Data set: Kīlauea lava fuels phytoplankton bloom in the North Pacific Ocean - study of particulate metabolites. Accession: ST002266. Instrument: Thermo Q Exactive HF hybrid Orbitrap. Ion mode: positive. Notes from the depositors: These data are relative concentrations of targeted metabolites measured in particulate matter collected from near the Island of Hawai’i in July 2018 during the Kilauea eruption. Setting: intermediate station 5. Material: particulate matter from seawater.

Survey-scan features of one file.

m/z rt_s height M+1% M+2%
184.540 139 7.5e4 - -
252.046 139 5.6e4 - -
298.042 139 5.1e4 - -
128.107 139 4.4e4 - -
279.030 139 4.1e4 - -
224.012 139 3.6e4 - -
283.006 139 3.2e4 - -
219.047 139 4.5e5 - -
122.019 139 3.6e5 - -
97.008 139 5.2e4 - -
354.089 139 4.7e4 - -
197.117 139 3.9e4 - -
174.113 139 3.4e4 - -
160.023 139 1.1e5 - -
169.564 139 4.0e4 - -
215.087 140 1.5e5 - -
238.067 140 4.4e4 - -
93.070 140 3.7e4 - -
94.546 140 1.4e5 - -
255.011 140 1.1e5 - -
135.102 140 3.6e4 - -
104.009 140 3.5e4 - -
244.902 140 3.3e4 - -
116.002 140 3.8e5 - -
132.004 140 1.1e5 - -
141.983 140 8.8e4 - -
159.011 140 6.7e4 - -
185.559 140 3.8e4 - -
97.040 140 3.4e4 - -
245.186 141 1.9e5 - -
185.117 141 3.8e4 - -
216.940 141 3.6e4 - -
130.008 141 4.7e5 - -
159.030 141 1.6e5 - -
316.053 141 1.2e5 - -
139.982 141 7.3e4 - -
161.096 141 4.9e4 - -
255.098 141 4.4e4 - -
297.898 141 3.8e4 - -
378.215 141 1.2e5 - -
